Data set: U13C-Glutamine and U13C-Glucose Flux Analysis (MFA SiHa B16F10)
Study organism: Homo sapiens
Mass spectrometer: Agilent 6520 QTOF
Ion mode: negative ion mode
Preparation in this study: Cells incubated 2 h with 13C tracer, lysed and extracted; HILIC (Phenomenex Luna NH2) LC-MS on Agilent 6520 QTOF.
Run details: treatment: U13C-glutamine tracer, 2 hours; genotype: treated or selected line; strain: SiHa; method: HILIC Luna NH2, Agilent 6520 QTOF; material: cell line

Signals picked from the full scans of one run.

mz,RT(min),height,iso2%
194.930,0.46,3.2e3,-
194.937,1.19,4.0e3,-
331.267,1.29,4.6e3,-
263.008,1.56,3.4e3,-
249.036,1.83,3.3e3,-
325.023,1.89,4.1e3,-
345.091,1.91,3.3e3,-
174.957,1.96,5.5e3,-
141.017,1.98,3.4e3,-
232.925,1.99,1.8e4,-
286.913,1.99,4.6e3,-
275.108,1.99,3.2e3,-
208.936,2.04,3.9e3,-
194.940,2.14,4.8e3,-
445.186,2.24,7.6e3,-
186.973,2.24,6.3e3,-
473.219,2.26,8.9e3,-
343.171,2.28,3.3e3,-
205.160,2.31,9.7e3,-
171.006,2.41,3.6e3,-
599.232,2.46,4.0e3,29
211.079,2.49,4.8e3,-
331.267,2.49,3.7e3,-
223.028,2.49,3.3e3,-
405.156,2.51,9.9e3,13
996.010,2.54,9.7e3,5
966.000,2.54,7.1e3,-
391.288,2.56,9.5e3,8
264.160,2.59,9.7e3,-
580.360,2.59,7.0e3,-
566.358,2.59,3.4e3,82
554.345,2.61,1.4e4,-
556.331,2.61,3.2e3,-
582.375,2.63,1.6e4,-
584.364,2.66,3.6e3,-
289.059,2.66,3.4e3,-
388.155,2.73,2.2e4,5
285.045,2.76,6.3e3,-
217.035,2.89,1.8e4,-
248.972,2.93,4.1e3,-
215.032,2.94,4.5e4,-
733.549,2.94,1.1e4,32
865.502,2.96,9.6e3,-
421.226,2.99,7.4e4,8
867.515,2.99,5.0e3,-
429.082,3.01,3.5e3,-
759.565,3.04,1.1e4,-
465.304,3.09,2.2e4,12
819.517,3.14,1.0e4,-
821.529,3.16,3.3e3,25
265.148,3.21,6.9e3,-
747.562,3.21,4.8e3,-
339.198,3.21,4.8e3,-
492.345,3.21,3.8e3,-
298.989,3.21,3.3e3,-
361.007,3.23,6.4e3,-
325.184,3.26,1.8e4,-
283.030,3.28,1.2e4,-
366.109,3.31,3.7e4,-
555.157,3.31,3.7e3,-
367.105,3.34,1.5e5,-
311.165,3.34,2.2e4,-
399.115,3.38,5.0e3,-
761.581,3.43,3.8e4,-
297.152,3.43,8.8e3,-
774.558,3.44,3.5e3,-
764.565,3.46,4.2e3,-
762.582,3.48,1.8e4,-
339.111,3.48,3.4e3,-
763.571,3.51,1.1e4,-
773.566,3.51,6.4e3,-
616.470,3.51,4.6e3,-
687.544,3.51,3.7e3,-
209.084,3.54,4.6e3,-
832.652,3.56,7.4e3,-
745.502,3.56,3.5e3,-
151.061,3.56,3.4e3,-
507.297,3.58,3.5e3,-
212.089,3.61,7.0e3,-
329.248,3.63,7.2e3,-
833.650,3.63,4.3e3,12
327.233,3.64,1.3e4,-
788.544,3.68,6.1e3,-
283.162,3.71,6.3e3,-
303.232,3.71,4.9e3,-
463.327,3.73,1.4e4,20
461.310,3.73,3.7e3,-
283.264,3.74,2.1e5,3
379.251,3.74,7.0e3,-
281.248,3.76,4.4e4,-
304.052,3.81,4.2e3,-
747.520,3.83,1.2e4,21
187.008,3.83,8.9e3,-
279.233,3.83,5.7e3,-
467.315,3.84,4.4e3,-
351.220,3.86,9.3e3,-
255.233,3.88,2.9e5,2
435.296,3.91,1.5e4,-
253.217,3.91,1.5e4,-
297.243,3.93,6.9e3,-
241.217,3.93,4.4e3,-
368.118,3.94,4.4e4,-
101.025,3.94,7.5e3,-
838.559,3.96,3.3e3,-
370.127,3.98,2.2e4,-
557.170,3.98,4.5e3,-
179.056,3.99,1.5e5,-
89.025,4.01,3.6e4,-
161.045,4.01,1.5e4,-
310.150,4.03,1.9e5,-
181.071,4.03,1.0e5,-
372.139,4.03,3.8e3,-
131.090,4.04,2.9e4,-
312.164,4.04,1.8e4,-
131.035,4.04,4.8e3,-
762.518,4.04,4.4e3,-
224.090,4.06,3.5e3,-
311.154,4.08,2.5e4,-
143.035,4.08,7.6e3,-
130.087,4.09,4.0e5,-
369.121,4.09,1.3e5,-
371.135,4.09,2.3e4,-
353.049,4.09,1.4e4,-
227.201,4.09,1.2e4,-
547.168,4.09,1.2e4,-
180.059,4.09,1.1e4,-
182.075,4.09,8.3e3,-
113.025,4.11,1.7e4,-
85.030,4.11,4.5e3,-
881.518,4.13,4.4e3,-
269.211,4.14,8.2e3,-
548.173,4.14,3.2e3,-
59.015,4.18,2.0e4,-
298.148,4.18,1.1e4,-
71.015,4.18,7.1e3,-
371.060,4.18,4.5e3,-
883.534,4.23,2.0e4,-
857.518,4.23,1.0e4,-
119.036,4.24,3.0e4,-
720.496,4.26,1.0e4,14
149.045,4.26,3.4e3,-
546.172,4.26,3.2e3,-
909.550,4.28,7.8e3,-
356.116,4.34,4.9e3,-
269.148,4.36,9.6e3,-
296.135,4.38,1.3e5,-
859.534,4.38,1.1e4,-
387.186,4.38,6.6e3,-
342.158,4.38,5.9e3,-
833.518,4.39,2.6e4,-
807.502,4.43,9.0e3,-
911.565,4.43,5.9e3,-
775.549,4.43,3.5e3,-
885.549,4.44,3.6e4,-
198.074,4.53,5.7e3,-
861.550,4.54,2.4e4,-
199.170,4.54,3.7e3,-
168.066,4.56,9.8e3,-
211.078,4.58,4.4e3,-
293.176,4.61,4.6e3,-
599.232,4.63,4.1e3,-
290.041,4.63,3.4e3,-
116.072,4.64,3.3e5,-
373.174,4.64,1.1e4,-
835.533,4.66,2.5e4,18
255.132,4.71,9.8e3,-
465.172,4.71,4.6e3,-
171.138,4.73,5.2e3,-
271.101,4.76,1.1e4,-
253.123,4.83,7.6e3,-
405.155,4.84,1.3e4,-
328.129,4.84,7.5e3,-
746.512,4.88,4.8e3,-
303.132,4.89,5.9e3,-
887.565,4.93,1.8e4,-
157.123,4.96,2.0e4,-
790.557,4.98,5.8e3,-
285.102,5.01,6.0e3,-
764.525,5.01,4.5e3,-
328.118,5.03,1.2e4,-
346.145,5.03,3.2e3,-
816.574,5.06,6.5e3,-
164.071,5.08,2.3e5,-
318.112,5.08,4.1e3,-
318.109,5.09,4.1e3,-
147.045,5.13,1.4e4,-
344.135,5.14,4.2e4,-
165.074,5.18,2.4e4,-
863.565,5.18,2.1e4,18
384.149,5.18,4.1e3,-
390.150,5.18,3.8e3,-
204.084,5.19,1.0e4,-
225.066,5.21,3.3e3,-
889.578,5.23,5.4e3,-
203.082,5.24,7.1e4,-
722.512,5.24,1.4e4,-
345.137,5.24,8.6e3,-
387.168,5.24,3.6e3,-
383.145,5.26,1.7e4,-
328.110,5.26,1.3e4,-
